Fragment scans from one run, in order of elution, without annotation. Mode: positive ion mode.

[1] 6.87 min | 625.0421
strong (>30%): 622.034
medium (5-30%): 540.009 623.037 625.037
weak (<5%): 351.961 393.973 413.982 415.975 455.993 475.995 477.991 541.013 558.020 622.397

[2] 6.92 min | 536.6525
strong (>30%): 534.340 536.650
medium (5-30%): 89.059 133.086 534.643 534.844 534.977
weak (<5%): 121.067 124.081 177.114 247.208 343.221 451.236 495.260

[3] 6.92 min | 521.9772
strong (>30%): 521.973
medium (5-30%): 89.058 121.063 331.179 407.203 518.379 519.381 519.970 520.302
weak (<5%): 177.112 184.074 337.206 451.239 520.388

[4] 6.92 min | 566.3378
strong (>30%): 563.406 566.335
medium (5-30%): 133.087 149.061 177.112 247.210 407.211 451.233 524.275 534.345 563.994 564.328 564.413 564.665

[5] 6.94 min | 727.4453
strong (>30%): 727.443
weak (<5%): 89.060 124.082 133.087 144.077 165.093 166.092 177.113 247.207 291.233 407.207 724.435 724.938 725.469

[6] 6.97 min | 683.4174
strong (>30%): 683.415
weak (<5%): 89.059 121.064 133.086 144.078 177.112 239.138 247.208 291.234 451.238 495.265 680.402 680.909 681.417

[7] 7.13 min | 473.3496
strong (>30%): 473.350
weak (<5%): 89.059 427.324

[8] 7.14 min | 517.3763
strong (>30%): 517.376
weak (<5%): 133.088 385.179 413.144 515.363

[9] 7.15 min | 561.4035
strong (>30%): 561.403
weak (<5%): 89.059 124.077 177.110 385.184 386.188 387.189 559.367

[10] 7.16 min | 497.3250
strong (>30%): 497.323
weak (<5%): 83.089 89.062 133.086 177.113 277.096 379.165 385.183 397.175 415.189 433.197 494.315 494.815 495.322

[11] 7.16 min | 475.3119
strong (>30%): 473.350 475.310
weak (<5%): 133.085 472.300 472.803

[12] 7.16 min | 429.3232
strong (>30%): 429.323
weak (<5%): 89.058 131.082 145.101 189.042 339.227 386.186

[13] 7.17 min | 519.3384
strong (>30%): 517.377 519.338
weak (<5%): 89.059 133.085 177.111 184.073 516.329 516.831 517.298

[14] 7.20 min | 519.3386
strong (>30%): 519.337
medium (5-30%): 517.375
weak (<5%): 89.060 133.086 144.078 477.310 516.332 516.829

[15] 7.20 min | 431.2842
strong (>30%): 429.323 431.284
medium (5-30%): 89.058 428.276 428.780
weak (<5%): 71.087 85.101 133.087 189.039 321.209 339.221 357.237 393.358 411.369

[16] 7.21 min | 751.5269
strong (>30%): 751.528

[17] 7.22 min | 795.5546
strong (>30%): 795.554

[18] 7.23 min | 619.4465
strong (>30%): 619.447
medium (5-30%): 540.012
weak (<5%): 331.957 393.975 413.982 415.978 455.992 475.998 477.994 558.022 617.429

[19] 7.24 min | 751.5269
strong (>30%): 751.527

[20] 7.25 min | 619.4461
strong (>30%): 619.446
weak (<5%): 393.974 475.999 477.995 540.013 558.022

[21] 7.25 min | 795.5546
strong (>30%): 795.555

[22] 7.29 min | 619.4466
strong (>30%): 619.446
weak (<5%): 477.994 540.013 558.024

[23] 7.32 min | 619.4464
strong (>30%): 619.447
weak (<5%): 477.994 540.012 558.024

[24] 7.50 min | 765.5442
strong (>30%): 765.543
weak (<5%): 445.242 763.485 763.570

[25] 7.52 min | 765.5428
strong (>30%): 765.543
weak (<5%): 445.236 763.506

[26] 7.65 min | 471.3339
strong (>30%): 471.335
weak (<5%): 191.144 399.315 469.335

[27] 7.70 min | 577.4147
strong (>30%): 397.350 575.418
medium (5-30%): 398.352
weak (<5%): 81.070 107.048 147.116 163.152 229.158 379.343 399.212 399.359 415.357 416.366

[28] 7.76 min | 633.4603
strong (>30%): 631.427 633.461
weak (<5%): 630.257 630.417

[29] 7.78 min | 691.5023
strong (>30%): 691.504
weak (<5%): 395.368 631.432 689.495

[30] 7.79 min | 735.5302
strong (>30%): 735.531
weak (<5%): 615.438 616.422 689.351 691.351

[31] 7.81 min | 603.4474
strong (>30%): 603.452
medium (5-30%): 601.410
weak (<5%): 203.054

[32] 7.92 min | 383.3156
strong (>30%): 383.317
medium (5-30%): 109.101 111.037 347.291 381.333

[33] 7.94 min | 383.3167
strong (>30%): 383.316
medium (5-30%): 111.037 129.045 347.302 363.324 364.326 381.338

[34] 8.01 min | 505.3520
strong (>30%): 505.353
medium (5-30%): 502.380
weak (<5%): 463.321

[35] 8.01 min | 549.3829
strong (>30%): 549.384
medium (5-30%): 547.361
weak (<5%): 507.309 508.318 546.408

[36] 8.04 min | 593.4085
strong (>30%): 593.410
medium (5-30%): 411.365 412.369 429.374 591.410
weak (<5%): 590.433

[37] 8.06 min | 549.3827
strong (>30%): 549.382
weak (<5%): 343.234 547.363

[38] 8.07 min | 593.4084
strong (>30%): 593.407
medium (5-30%): 393.355 411.364 590.436 591.433
weak (<5%): 412.375 477.338

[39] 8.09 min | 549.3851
strong (>30%): 549.382
medium (5-30%): 546.408 547.368 547.406

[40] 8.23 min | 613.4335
strong (>30%): 613.428
medium (5-30%): 609.915
weak (<5%): 337.112

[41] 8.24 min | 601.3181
strong (>30%): 315.099 601.318
medium (5-30%): 179.068 259.035 471.183 499.247 527.246 545.255
weak (<5%): 159.021 316.104 443.180 500.260 501.254 546.257

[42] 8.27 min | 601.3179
strong (>30%): 315.101 601.318
medium (5-30%): 179.068 259.035 316.108 443.186 471.180 499.246 527.240 545.250 546.262
weak (<5%): 472.197 500.255 501.268

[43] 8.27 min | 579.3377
strong (>30%): 180.989 235.002 262.997 319.058
medium (5-30%): 134.989 152.991 162.982 216.989 219.006 237.054 244.985 264.001 375.124 449.196

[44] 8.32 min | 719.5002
strong (>30%): 719.498
medium (5-30%): 184.072 716.467 716.967 717.527

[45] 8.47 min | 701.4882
strong (>30%): 701.488
medium (5-30%): 184.075
weak (<5%): 699.490

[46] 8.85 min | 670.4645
strong (>30%): 670.464
medium (5-30%): 407.204 667.648

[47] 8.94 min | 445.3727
strong (>30%): 442.379
medium (5-30%): 149.099 288.244 424.377 443.382
weak (<5%): 107.085 109.104 135.116 173.132 189.164 207.177 233.187 273.220 275.227

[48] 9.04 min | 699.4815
strong (>30%): 699.483
medium (5-30%): 117.089 696.474
weak (<5%): 696.957

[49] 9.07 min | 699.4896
strong (>30%): 699.482
medium (5-30%): 633.155

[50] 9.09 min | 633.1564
strong (>30%): 633.156
medium (5-30%): 355.073 356.076 357.073
weak (<5%): 223.065 225.061 281.050 282.050 286.006 287.009 371.108 373.100

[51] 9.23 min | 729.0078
strong (>30%): 729.006
medium (5-30%): 154.089 284.812 727.503

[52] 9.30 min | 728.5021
strong (>30%): 570.477 728.501
medium (5-30%): 726.566
weak (<5%): 552.461 571.479 591.472

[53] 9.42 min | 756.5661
strong (>30%): 756.566
medium (5-30%): 184.074 458.315

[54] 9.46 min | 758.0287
strong (>30%): 758.026
medium (5-30%): 184.072 756.522
weak (<5%): 755.582

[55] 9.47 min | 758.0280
strong (>30%): 758.029
medium (5-30%): 184.074 756.518
weak (<5%): 755.554 755.609 756.466

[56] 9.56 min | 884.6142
strong (>30%): 884.616
weak (<5%): 264.267

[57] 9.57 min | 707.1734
strong (>30%): 707.175
medium (5-30%): 357.070
weak (<5%): 223.068 225.059 281.052 283.050 299.063 300.064 343.017 355.073 356.075 358.069 360.029 431.092

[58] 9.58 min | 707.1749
strong (>30%): 707.173
medium (5-30%): 357.070
weak (<5%): 184.075 224.063 281.051 299.062 342.017 343.016 355.072 356.073 358.072 372.101 373.101 431.087

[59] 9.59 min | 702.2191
strong (>30%): 299.063 341.020 355.072
medium (5-30%): 149.044 223.063 225.043 267.000 281.054 285.007 356.072 357.067 359.032 371.103 429.090

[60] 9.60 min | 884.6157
strong (>30%): 884.616
weak (<5%): 538.524 539.536 556.532

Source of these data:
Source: Homo sapiens
Mass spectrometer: maXis
Treatment: before probiotic supplement
Method: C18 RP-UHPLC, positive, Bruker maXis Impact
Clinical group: pregnant
Material: vaginal swab
Project: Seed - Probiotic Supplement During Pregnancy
